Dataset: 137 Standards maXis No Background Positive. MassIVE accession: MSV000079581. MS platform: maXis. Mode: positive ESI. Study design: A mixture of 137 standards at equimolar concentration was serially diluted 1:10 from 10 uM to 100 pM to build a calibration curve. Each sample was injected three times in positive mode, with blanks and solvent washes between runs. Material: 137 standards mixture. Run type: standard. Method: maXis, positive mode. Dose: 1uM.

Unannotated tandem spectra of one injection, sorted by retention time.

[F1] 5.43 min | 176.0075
	<97.996, 13>
	<98.986, 10>
	<101.002, 10>
	<107.000, 18>
	<107.987, 12>
	<108.996, 9>
	<109.994, 10>
	<114.089, 10>
	<116.005, 100>
	<116.999, 14>
	<117.996, 11>
	<119.916, 20>
	<125.008, 45>
	<126.011, 11>
	<127.004, 13>
	<149.932, 9>
	<157.968, 12>
	<160.884, 9>

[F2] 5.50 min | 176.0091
	<58.993, 11>
	<97.994, 26>
	<99.000, 11>
	<99.988, 15>
	<101.004, 18>
	<105.123, 10>
	<106.951, 9>
	<107.000, 59>
	<107.992, 10>
	<108.993, 14>
	<111.845, 10>
	<116.005, 100>
	<117.000, 16>
	<117.998, 18>
	<120.003, 9>
	<125.010, 51>
	<134.011, 12>
	<146.015, 11>

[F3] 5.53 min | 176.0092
	<91.053, 8>
	<97.992, 21>
	<101.004, 18>
	<102.953, 8>
	<106.999, 12>
	<108.996, 19>
	<116.005, 100>
	<116.030, 10>
	<116.944, 9>
	<117.004, 15>
	<118.002, 9>
	<119.952, 8>
	<125.010, 31>
	<126.011, 8>
	<134.007, 8>
	<146.008, 9>
	<148.941, 9>
	<174.127, 14>

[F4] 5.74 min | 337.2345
	<89.940, 5>
	<101.949, 8>
	<115.863, 4>
	<119.958, 6>
	<129.051, 7>
	<134.957, 5>
	<135.003, 7>
	<135.956, 5>
	<144.988, 5>
	<163.885, 5>
	<170.048, 4>
	<174.056, 5>
	<179.964, 16>
	<192.963, 5>
	<197.976, 16>
	<205.975, 4>
	<215.986, 6>
	<337.234, 100>

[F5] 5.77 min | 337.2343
	<101.949, 11>
	<127.036, 5>
	<134.955, 12>
	<135.965, 4>
	<136.949, 4>
	<137.969, 4>
	<173.867, 4>
	<179.964, 11>
	<197.971, 8>
	<199.108, 4>
	<200.958, 4>
	<230.149, 6>
	<248.095, 5>
	<248.938, 4>
	<264.952, 4>
	<275.893, 4>
	<278.106, 5>
	<337.235, 100>

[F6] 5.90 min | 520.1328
	<100.112, 18>
	<101.004, 8>
	<103.038, 9>
	<122.096, 8>
	<161.016, 8>
	<162.011, 8>
	<168.969, 8>
	<201.090, 13>
	<206.072, 8>
	<209.982, 9>
	<257.004, 9>
	<274.989, 9>
	<277.086, 9>
	<279.939, 10>
	<336.062, 8>
	<338.899, 8>
	<515.745, 9>
	<520.133, 100>

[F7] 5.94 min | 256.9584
	<77.007, 16>
	<84.957, 14>
	<87.905, 15>
	<99.954, 16>
	<105.919, 19>
	<118.943, 14>
	<122.943, 15>
	<134.955, 100>
	<136.952, 22>
	<137.971, 17>
	<150.950, 36>
	<151.945, 16>
	<152.966, 35>
	<154.971, 16>
	<161.986, 14>
	<178.949, 21>
	<179.952, 17>
	<191.973, 14>

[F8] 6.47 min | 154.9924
	<47.897, 11>
	<62.066, 12>
	<79.021, 100>
	<79.078, 6>
	<113.964, 7>
	<116.001, 15>
	<116.916, 6>
	<116.993, 11>
	<126.060, 6>
	<126.905, 8>
	<152.988, 7>

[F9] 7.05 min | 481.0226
	<101.941, 5>
	<112.895, 5>
	<116.066, 5>
	<117.941, 5>
	<137.129, 5>
	<152.986, 5>
	<164.924, 10>
	<193.131, 6>
	<202.076, 5>
	<235.015, 100>
	<236.014, 26>
	<237.020, 6>
	<247.014, 51>
	<248.022, 11>
	<281.131, 6>
	<301.952, 5>
	<327.887, 5>
	<396.029, 5>

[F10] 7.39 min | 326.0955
	<133.963, 10>
	<167.922, 13>
	<168.918, 20>
	<170.918, 8>
	<188.922, 9>
	<206.937, 10>
	<206.977, 9>
	<223.077, 8>
	<231.048, 9>
	<256.077, 8>
	<263.124, 9>
	<296.046, 71>
	<296.108, 9>
	<297.054, 9>
	<306.798, 11>
	<311.071, 100>
	<312.075, 13>
	<326.093, 61>

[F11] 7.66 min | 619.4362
	<289.944, 9>
	<290.927, 9>
	<351.959, 17>
	<352.948, 9>
	<353.956, 10>
	<393.970, 29>
	<395.965, 9>
	<413.977, 27>
	<415.974, 21>
	<455.986, 17>
	<457.979, 15>
	<475.993, 24>
	<477.989, 51>
	<478.994, 9>
	<540.005, 100>
	<541.007, 11>
	<558.017, 32>
	<619.436, 51>

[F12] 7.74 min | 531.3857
	<105.866, 6>
	<120.990, 7>
	<122.095, 7>
	<163.147, 7>
	<185.027, 6>
	<194.105, 8>
	<227.835, 8>
	<239.885, 7>
	<273.179, 7>
	<301.200, 6>
	<310.216, 6>
	<358.953, 6>
	<364.982, 7>
	<366.008, 7>
	<391.209, 7>
	<453.164, 6>
	<485.236, 6>
	<531.386, 100>

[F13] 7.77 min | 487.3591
	<126.134, 8>
	<135.042, 7>
	<154.054, 6>
	<168.154, 8>
	<176.879, 6>
	<180.162, 7>
	<196.876, 6>
	<199.033, 6>
	<216.915, 6>
	<218.138, 7>
	<257.249, 6>
	<269.955, 5>
	<313.199, 6>
	<343.220, 7>
	<377.066, 6>
	<384.881, 6>
	<399.796, 6>
	<487.360, 100>

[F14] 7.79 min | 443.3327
	<80.957, 4>
	<100.117, 6>
	<134.000, 3>
	<155.953, 5>
	<156.174, 4>
	<185.961, 5>
	<210.920, 4>
	<241.078, 4>
	<242.986, 4>
	<281.048, 5>
	<283.218, 4>
	<288.809, 4>
	<304.795, 3>
	<309.177, 4>
	<317.807, 4>
	<367.245, 6>
	<381.161, 4>
	<443.333, 100>

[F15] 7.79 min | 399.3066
	<97.118, 6>
	<115.964, 7>
	<133.967, 5>
	<134.960, 5>
	<135.003, 4>
	<135.894, 6>
	<281.135, 5>
	<307.979, 6>
	<309.177, 5>
	<319.160, 5>
	<328.092, 5>
	<333.951, 5>
	<337.163, 6>
	<343.147, 5>
	<361.159, 5>
	<379.157, 11>
	<397.351, 5>
	<399.308, 100>

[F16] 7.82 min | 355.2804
	<97.047, 11>
	<127.090, 10>
	<130.146, 9>
	<135.086, 9>
	<135.928, 10>
	<149.130, 8>
	<155.013, 9>
	<172.085, 9>
	<174.994, 8>
	<178.950, 10>
	<186.927, 9>
	<213.114, 10>
	<229.155, 9>
	<230.139, 21>
	<254.140, 9>
	<303.187, 10>
	<314.213, 9>
	<355.282, 100>

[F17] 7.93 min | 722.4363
	<196.868, 6>
	<265.159, 6>
	<296.044, 6>
	<298.883, 6>
	<311.072, 8>
	<326.032, 5>
	<326.096, 100>
	<326.148, 7>
	<326.826, 5>
	<327.104, 19>
	<327.167, 6>
	<328.085, 9>
	<407.188, 6>
	<444.749, 5>
	<486.809, 6>
	<585.784, 6>
	<633.260, 6>
	<644.001, 13>

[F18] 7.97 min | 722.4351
	<80.950, 10>
	<109.062, 8>
	<203.061, 8>
	<249.293, 8>
	<256.816, 8>
	<309.859, 8>
	<326.095, 100>
	<326.161, 8>
	<327.100, 18>
	<328.096, 15>
	<378.813, 8>
	<380.068, 8>
	<430.663, 8>
	<444.191, 8>
	<554.918, 7>
	<632.404, 10>
	<644.013, 10>
	<644.084, 8>

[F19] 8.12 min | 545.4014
	<132.991, 6>
	<135.005, 5>
	<157.015, 6>
	<180.988, 5>
	<189.940, 5>
	<196.954, 5>
	<207.017, 6>
	<227.023, 6>
	<244.843, 8>
	<247.105, 5>
	<278.723, 5>
	<297.057, 6>
	<312.187, 5>
	<330.892, 5>
	<390.977, 5>
	<393.178, 5>
	<542.851, 9>
	<545.400, 100>

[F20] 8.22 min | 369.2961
	<101.072, 10>
	<107.969, 8>
	<111.044, 7>
	<140.901, 7>
	<161.132, 7>
	<170.999, 7>
	<173.019, 7>
	<175.007, 7>
	<198.968, 6>
	<212.004, 7>
	<212.899, 7>
	<284.860, 8>
	<291.159, 6>
	<293.968, 8>
	<303.159, 7>
	<309.125, 7>
	<334.875, 7>
	<369.298, 100>

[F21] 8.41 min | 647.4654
	<91.979, 11>
	<100.109, 11>
	<132.989, 11>
	<133.086, 10>
	<165.018, 9>
	<171.006, 11>
	<226.945, 12>
	<226.953, 12>
	<255.969, 9>
	<258.856, 9>
	<264.861, 10>
	<301.214, 10>
	<358.938, 10>
	<376.283, 9>
	<449.120, 11>
	<476.131, 10>
	<577.194, 10>
	<647.468, 100>

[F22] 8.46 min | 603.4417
	<80.951, 11>
	<216.058, 7>
	<226.137, 8>
	<227.062, 7>
	<243.846, 7>
	<254.822, 7>
	<260.813, 7>
	<298.821, 7>
	<310.896, 8>
	<320.286, 8>
	<349.792, 8>
	<375.686, 7>
	<393.328, 8>
	<395.930, 10>
	<470.729, 7>
	<529.717, 7>
	<580.786, 8>
	<603.446, 100>

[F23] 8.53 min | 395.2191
	<116.973, 54>
	<116.985, 42>
	<118.970, 35>
	<126.968, 37>
	<131.000, 38>
	<142.999, 41>
	<156.978, 39>
	<158.995, 40>
	<160.991, 44>
	<170.993, 76>
	<173.010, 77>
	<174.990, 63>
	<177.005, 48>
	<181.052, 35>
	<189.005, 100>
	<191.002, 34>
	<213.042, 36>
	<313.165, 56>

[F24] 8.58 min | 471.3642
	<110.097, 7>
	<164.921, 9>
	<179.009, 9>
	<184.893, 22>
	<188.933, 10>
	<197.063, 9>
	<203.157, 11>
	<227.086, 10>
	<246.857, 9>
	<343.121, 10>
	<359.070, 8>
	<391.189, 10>
	<406.730, 10>
	<413.271, 11>
	<416.206, 7>
	<469.315, 9>
	<469.387, 8>
	<471.364, 100>

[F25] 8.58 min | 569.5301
	<99.064, 9>
	<109.044, 7>
	<115.059, 9>
	<117.032, 10>
	<146.104, 8>
	<149.099, 8>
	<153.108, 7>
	<184.127, 7>
	<233.199, 8>
	<234.144, 8>
	<286.813, 8>
	<317.249, 10>
	<369.213, 7>
	<410.761, 8>
	<476.096, 8>
	<490.069, 10>
	<551.522, 9>
	<569.532, 100>

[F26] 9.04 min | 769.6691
	<179.002, 28>
	<194.999, 20>
	<197.014, 24>
	<198.988, 30>
	<210.991, 51>
	<212.978, 19>
	<213.009, 30>
	<214.986, 27>
	<229.001, 54>
	<232.996, 26>
	<247.011, 55>
	<248.995, 16>
	<356.149, 17>
	<357.054, 17>
	<365.890, 16>
	<397.280, 18>
	<601.326, 20>
	<769.674, 100>

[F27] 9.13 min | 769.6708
	<168.951, 18>
	<179.001, 30>
	<180.982, 21>
	<194.995, 26>
	<197.013, 43>
	<198.991, 23>
	<213.008, 21>
	<214.009, 22>
	<214.987, 26>
	<229.002, 50>
	<232.994, 24>
	<247.013, 16>
	<267.090, 24>
	<297.094, 13>
	<436.274, 17>
	<476.734, 14>
	<531.104, 13>
	<769.673, 100>

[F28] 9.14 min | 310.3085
	<85.069, 14>
	<97.101, 9>
	<98.059, 10>
	<130.123, 7>
	<149.123, 9>
	<184.176, 7>
	<202.099, 7>
	<204.889, 7>
	<218.872, 8>
	<228.226, 7>
	<230.873, 9>
	<236.880, 13>
	<258.860, 8>
	<275.085, 11>
	<276.878, 7>
	<280.079, 7>
	<295.162, 9>
	<310.309, 100>

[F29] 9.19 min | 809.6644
	<357.941, 1>
	<369.086, 2>
	<384.094, 2>
	<415.211, 1>
	<446.192, 1>
	<627.320, 1>
	<662.296, 1>
	<716.294, 2>
	<722.312, 1>
	<745.398, 1>
	<748.317, 2>
	<749.367, 1>
	<750.328, 2>
	<776.312, 3>
	<777.315, 3>
	<807.442, 2>
	<807.571, 1>
	<809.665, 100>

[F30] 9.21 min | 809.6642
	<222.155, 2>
	<347.332, 2>
	<369.082, 3>
	<384.077, 3>
	<578.197, 2>
	<628.960, 2>
	<634.311, 2>
	<662.278, 3>
	<663.296, 2>
	<716.300, 2>
	<722.310, 2>
	<748.319, 3>
	<749.326, 3>
	<770.675, 3>
	<776.313, 5>
	<777.321, 3>
	<807.503, 3>
	<809.663, 100>

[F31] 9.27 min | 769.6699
	<164.983, 12>
	<180.980, 21>
	<194.995, 28>
	<195.995, 13>
	<197.010, 31>
	<198.994, 17>
	<200.193, 10>
	<210.989, 14>
	<213.006, 24>
	<214.984, 24>
	<229.000, 19>
	<230.002, 25>
	<247.010, 14>
	<249.094, 13>
	<263.095, 11>
	<281.102, 15>
	<435.276, 15>
	<769.669, 100>

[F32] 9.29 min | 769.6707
	<179.002, 26>
	<194.996, 45>
	<195.997, 18>
	<196.971, 17>
	<197.011, 58>
	<198.009, 20>
	<210.992, 43>
	<213.008, 16>
	<214.005, 14>
	<214.983, 20>
	<229.001, 77>
	<232.999, 20>
	<242.856, 20>
	<264.098, 17>
	<301.089, 18>
	<435.279, 22>
	<449.293, 16>
	<769.670, 100>

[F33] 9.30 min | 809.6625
	<190.088, 13>
	<259.204, 10>
	<290.074, 10>
	<370.091, 12>
	<383.088, 14>
	<430.238, 10>
	<662.288, 18>
	<663.284, 14>
	<716.291, 15>
	<748.310, 13>
	<749.319, 13>
	<751.609, 11>
	<769.684, 16>
	<770.670, 11>
	<776.309, 27>
	<777.322, 12>
	<778.304, 13>
	<809.665, 100>

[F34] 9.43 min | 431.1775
	<121.969, 12>
	<145.001, 15>
	<161.021, 11>
	<169.055, 12>
	<175.120, 14>
	<176.982, 12>
	<184.885, 26>
	<206.035, 15>
	<229.004, 21>
	<231.052, 13>
	<239.070, 11>
	<247.076, 15>
	<249.089, 13>
	<379.051, 11>
	<380.045, 11>
	<415.151, 18>
	<416.133, 13>
	<431.175, 100>

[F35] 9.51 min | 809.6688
	<184.889, 17>
	<198.993, 20>
	<232.999, 15>
	<235.018, 16>
	<289.094, 14>
	<307.819, 13>
	<329.256, 13>
	<360.326, 20>
	<369.084, 15>
	<404.784, 15>
	<461.809, 13>
	<561.343, 13>
	<750.338, 17>
	<769.672, 36>
	<770.672, 22>
	<771.654, 21>
	<777.318, 13>
	<809.661, 100>

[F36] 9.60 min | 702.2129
	<149.046, 24>
	<223.062, 58>
	<225.041, 68>
	<225.060, 20>
	<227.038, 21>
	<281.051, 32>
	<285.013, 34>
	<297.089, 17>
	<299.063, 46>
	<300.061, 20>
	<341.014, 19>
	<355.069, 100>
	<356.070, 65>
	<359.027, 64>
	<371.103, 20>
	<429.087, 41>
	<430.088, 30>
	<431.083, 17>

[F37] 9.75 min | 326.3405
	<98.962, 12>
	<111.054, 11>
	<116.060, 11>
	<120.081, 13>
	<150.108, 12>
	<210.104, 11>
	<210.885, 11>
	<217.891, 11>
	<222.861, 17>
	<233.900, 13>
	<235.901, 14>
	<250.890, 11>
	<263.895, 19>
	<284.315, 13>
	<285.293, 16>
	<311.078, 13>
	<324.322, 17>
	<326.341, 100>

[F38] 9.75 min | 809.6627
	<140.903, 18>
	<181.954, 17>
	<191.912, 19>
	<267.095, 18>
	<347.106, 21>
	<357.290, 18>
	<358.302, 19>
	<368.187, 17>
	<369.087, 24>
	<370.093, 19>
	<393.298, 26>
	<609.102, 20>
	<663.280, 34>
	<748.303, 17>
	<769.679, 34>
	<770.671, 34>
	<776.324, 24>
	<809.669, 100>

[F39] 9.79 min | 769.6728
	<132.985, 10>
	<164.983, 15>
	<179.001, 19>
	<180.001, 14>
	<180.979, 12>
	<194.996, 23>
	<196.973, 15>
	<197.012, 20>
	<198.988, 20>
	<210.989, 28>
	<213.006, 55>
	<214.990, 17>
	<229.002, 33>
	<230.001, 11>
	<232.996, 12>
	<247.015, 17>
	<281.106, 12>
	<769.672, 100>

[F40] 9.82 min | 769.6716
	<164.984, 12>
	<179.001, 31>
	<179.999, 8>
	<180.979, 20>
	<182.996, 7>
	<194.996, 20>
	<196.977, 10>
	<197.012, 26>
	<198.992, 9>
	<210.995, 8>
	<213.008, 33>
	<214.986, 15>
	<229.002, 27>
	<230.001, 9>
	<232.997, 8>
	<267.093, 11>
	<449.292, 12>
	<769.674, 100>

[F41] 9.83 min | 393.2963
	<81.070, 60>
	<109.104, 59>
	<134.097, 51>
	<140.983, 47>
	<149.023, 76>
	<149.053, 42>
	<150.030, 100>
	<167.991, 44>
	<174.991, 45>
	<189.011, 85>
	<195.112, 42>
	<203.032, 50>
	<207.078, 55>
	<224.124, 43>
	<254.020, 48>
	<277.126, 42>
	<347.195, 52>
	<349.191, 42>

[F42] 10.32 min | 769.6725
	<164.986, 11>
	<179.000, 34>
	<180.978, 21>
	<194.999, 34>
	<195.999, 10>
	<197.012, 14>
	<201.015, 10>
	<210.991, 14>
	<213.007, 29>
	<214.986, 28>
	<229.002, 31>
	<231.015, 9>
	<247.012, 23>
	<267.093, 11>
	<281.103, 9>
	<436.276, 10>
	<451.289, 12>
	<769.672, 100>

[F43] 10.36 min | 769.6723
	<179.001, 10>
	<180.980, 13>
	<194.996, 15>
	<197.011, 32>
	<198.987, 10>
	<210.989, 11>
	<213.006, 41>
	<214.986, 18>
	<215.147, 10>
	<218.984, 11>
	<229.002, 36>
	<230.006, 22>
	<231.192, 15>
	<247.014, 13>
	<281.107, 19>
	<449.293, 13>
	<517.393, 10>
	<769.674, 100>

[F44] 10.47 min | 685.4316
	<123.052, 10>
	<132.099, 8>
	<133.086, 7>
	<162.994, 10>
	<227.203, 7>
	<249.130, 9>
	<249.971, 7>
	<291.081, 8>
	<301.197, 9>
	<402.787, 11>
	<449.082, 8>
	<496.281, 8>
	<497.256, 14>
	<498.267, 7>
	<556.577, 8>
	<574.494, 8>
	<609.396, 9>
	<685.431, 100>

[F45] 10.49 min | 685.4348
	<111.084, 9>
	<133.087, 10>
	<172.017, 6>
	<190.909, 8>
	<215.183, 8>
	<265.211, 7>
	<295.206, 7>
	<349.258, 8>
	<406.302, 7>
	<476.366, 9>
	<517.115, 7>
	<553.323, 7>
	<563.488, 7>
	<601.536, 10>
	<609.405, 11>
	<671.485, 6>
	<683.084, 8>
	<685.431, 100>

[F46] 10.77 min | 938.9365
	<115.111, 37>
	<117.089, 47>
	<173.152, 100>
	<175.131, 50>
	<185.136, 42>
	<214.157, 34>
	<231.195, 51>
	<233.175, 57>
	<243.174, 26>
	<266.852, 20>
	<272.194, 23>
	<291.217, 21>
	<301.724, 30>
	<305.219, 19>
	<313.200, 21>
	<371.245, 20>
	<445.308, 20>
	<874.134, 25>

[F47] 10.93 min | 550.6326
	<101.070, 9>
	<221.004, 8>
	<240.965, 7>
	<242.151, 11>
	<252.120, 9>
	<253.989, 8>
	<285.240, 9>
	<298.345, 19>
	<305.157, 9>
	<311.306, 7>
	<380.274, 9>
	<390.302, 9>
	<470.376, 10>
	<513.424, 7>
	<520.153, 8>
	<539.882, 7>
	<548.536, 7>
	<550.626, 100>

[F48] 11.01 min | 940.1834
	<117.093, 61>
	<154.178, 19>
	<173.154, 100>
	<175.136, 51>
	<185.134, 30>
	<214.152, 41>
	<215.144, 27>
	<231.198, 30>
	<233.175, 32>
	<243.176, 37>
	<244.163, 23>
	<286.198, 19>
	<291.214, 35>
	<353.301, 18>
	<429.287, 19>
	<545.364, 27>
	<601.439, 23>
	<675.500, 20>

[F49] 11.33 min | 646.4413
	<98.980, 9>
	<137.129, 6>
	<155.141, 15>
	<197.857, 9>
	<290.258, 9>
	<383.316, 15>
	<384.324, 11>
	<385.350, 14>
	<405.295, 15>
	<406.294, 15>
	<577.442, 100>
	<577.560, 7>
	<578.445, 54>
	<578.505, 8>
	<579.455, 41>
	<581.721, 6>
	<643.673, 6>
	<644.445, 7>

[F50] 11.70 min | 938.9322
	<115.079, 17>
	<115.112, 18>
	<151.845, 11>
	<173.152, 100>
	<175.128, 20>
	<185.134, 20>
	<214.155, 30>
	<231.197, 16>
	<243.175, 21>
	<250.204, 16>
	<272.702, 12>
	<291.224, 12>
	<330.238, 13>
	<330.742, 13>
	<407.300, 13>
	<434.964, 14>
	<602.424, 11>
	<874.364, 13>
